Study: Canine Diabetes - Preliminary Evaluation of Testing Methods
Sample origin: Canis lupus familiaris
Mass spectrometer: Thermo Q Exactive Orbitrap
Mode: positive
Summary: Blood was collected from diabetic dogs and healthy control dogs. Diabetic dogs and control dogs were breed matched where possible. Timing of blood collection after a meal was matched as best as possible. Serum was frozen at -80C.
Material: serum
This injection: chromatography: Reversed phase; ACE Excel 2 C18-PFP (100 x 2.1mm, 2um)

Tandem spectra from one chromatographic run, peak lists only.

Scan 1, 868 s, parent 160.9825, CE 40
69.909 7838
119.061 10000

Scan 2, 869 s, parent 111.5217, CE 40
88.004 5977
89.002 2739
92.083 594
97.010 10000
98.007 4678
106.015 566
107.012 865

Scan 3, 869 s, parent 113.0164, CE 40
83.060 1915
89.002 5649
97.909 898
98.007 10000
99.006 2102

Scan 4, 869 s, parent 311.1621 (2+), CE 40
55.055 3198
57.070 10000
67.054 1923
69.070 1422
71.086 4219
81.070 3582
83.086 1495
95.086 3953
185.945 1593
213.941 4021
215.957 5337
217.953 1571
271.983 8188
273.977 1814

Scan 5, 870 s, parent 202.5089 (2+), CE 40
103.366 10000
143.976 7866
168.161 8804
172.036 7905
250.022 7891

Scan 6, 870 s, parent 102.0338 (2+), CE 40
59.061 2140
60.045 10000
61.040 899
61.048 496

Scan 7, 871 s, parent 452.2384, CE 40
61.011 2783
73.032 1526
77.042 7500
79.021 2159
91.058 2471
452.241 10000

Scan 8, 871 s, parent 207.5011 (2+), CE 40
68.943 749
84.960 10000
102.970 2113
115.964 1893
133.975 612
143.997 887
155.975 641
306.644 420

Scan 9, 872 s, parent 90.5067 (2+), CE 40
51.858 8179
56.275 9170
73.487 9395
98.542 8589
105.346 10000
139.412 9258

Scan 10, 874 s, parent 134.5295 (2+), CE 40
90.001 5889
91.001 3391
99.006 10000
100.006 6382
101.509 2979
102.508 1257
108.011 1687
109.011 1193
110.514 1415
119.957 2047
120.965 701
121.957 1004
137.967 1504
139.967 861

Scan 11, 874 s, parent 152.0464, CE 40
78.999 555
88.004 8193
89.002 2200
97.010 10000
98.007 2654
100.014 480
106.015 1042
111.020 1578
115.964 2500
116.972 956
117.959 597
133.974 1716
135.970 421
138.980 537

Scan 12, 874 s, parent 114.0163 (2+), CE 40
59.522 1154
71.029 10000
74.060 1172
80.034 3040
83.060 1194
90.001 5688
91.001 4949
99.006 6377
100.006 5386
107.314 891
119.957 1591
121.958 1105
121.966 2676
123.964 973

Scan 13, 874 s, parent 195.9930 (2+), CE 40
51.940 2988
68.943 4155
84.938 1638
85.945 1664
95.049 3040
102.948 4805
103.956 1729
125.964 6079
126.972 1602
143.975 3306
144.983 2947
149.961 3113
155.974 10000
178.991 2644

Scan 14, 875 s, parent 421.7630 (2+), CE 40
71.073 1772
71.085 3054
85.101 1158
86.096 10000
89.060 4170
125.000 4287
131.000 976
140.984 959
143.000 1222
163.015 1486
184.073 4795
189.005 3926
506.362 9126
507.366 2959

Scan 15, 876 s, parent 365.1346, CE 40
184.073 1103
215.198 770
216.032 632
365.136 10000

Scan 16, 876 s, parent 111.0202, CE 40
87.004 2703
88.004 7588
96.009 889
97.010 10000
98.007 2681
106.015 959

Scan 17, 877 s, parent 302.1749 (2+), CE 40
56.965 952
57.070 1104
86.097 3442
91.638 997
104.107 4146
131.002 1166
138.529 10000
147.535 1137
157.538 4351
184.073 2065
227.527 962
273.858 1042
281.662 2175
403.040 1086

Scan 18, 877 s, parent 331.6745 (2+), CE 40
57.070 10000
67.054 2549
71.086 5776
81.070 2861
86.097 5464
95.086 3696
102.091 3750
104.107 4558
184.073 3240
240.099 4351
256.024 4565
258.001 2583
272.992 3284
314.030 4995

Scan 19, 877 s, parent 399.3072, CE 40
72.946 194
184.073 373
291.135 233
399.308 10000

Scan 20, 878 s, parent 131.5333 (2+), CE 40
88.004 5962
89.002 1149
97.010 10000
97.511 479
98.007 2488
99.512 2620
100.510 415
106.015 1558
108.517 1406
115.964 2061
116.972 907
117.959 496
133.975 1290
138.980 439

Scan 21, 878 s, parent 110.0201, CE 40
69.045 435
72.937 515
74.998 2034
84.003 508
87.004 10000
88.005 1710
96.009 4299
97.010 4199

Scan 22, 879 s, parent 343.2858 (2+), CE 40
60.923 865
82.065 1763
86.096 6318
101.195 827
103.887 782
105.033 2109
106.594 801
125.000 1974
139.775 829
163.075 971
184.074 10000
187.017 1003
264.269 3940
265.271 993

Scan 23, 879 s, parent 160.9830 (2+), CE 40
73.820 2688
89.344 2585
92.076 10000
101.966 3086
120.055 3821
135.774 2944
149.149 2834
219.543 2744
222.843 3042
224.440 3396
248.845 2898
299.169 3203
308.194 3235
311.950 3091

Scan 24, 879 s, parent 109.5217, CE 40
71.940 651
72.937 447
74.998 1965
77.999 539
84.003 1278
86.007 495
87.004 10000
96.009 2008
98.014 724

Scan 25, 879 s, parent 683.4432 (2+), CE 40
98.984 986
102.091 2010
104.107 5039
125.000 3315
184.073 10000
223.998 2220
234.952 540
258.004 1015
282.004 548
502.331 1133
506.362 1846
524.263 1164
580.287 2043
786.602 627

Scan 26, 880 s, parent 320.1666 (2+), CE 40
90.608 7686
100.176 7827
113.520 8750
141.408 8101
146.015 8071
151.329 8179
187.307 8052
244.353 10000
407.832 8672

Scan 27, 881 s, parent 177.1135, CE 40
55.384 6714
61.864 8696
63.927 7930
87.485 8325
118.967 7480
124.299 10000
149.909 7627
173.531 7334

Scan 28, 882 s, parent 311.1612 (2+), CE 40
57.070 9434
64.963 3884
69.070 3770
80.346 3845
88.151 4180
92.077 10000
95.086 5366
104.108 5703
107.061 6328
340.144 4329
345.886 4126
442.427 4568

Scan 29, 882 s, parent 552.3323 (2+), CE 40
86.097 7349
87.100 1008
102.091 1321
104.107 10000
125.000 3538
184.073 8950
185.076 1023
216.941 1095
223.999 1142
506.361 1521
524.264 917
524.369 3054
525.372 516
580.290 2471

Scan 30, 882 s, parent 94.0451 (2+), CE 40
54.034 6237
59.521 1316
68.050 1964
71.029 10000
71.664 996
80.034 4569
80.535 1173
96.044 5147
109.970 1023
125.331 993
131.823 1091
133.016 925
137.639 1024
181.705 1041
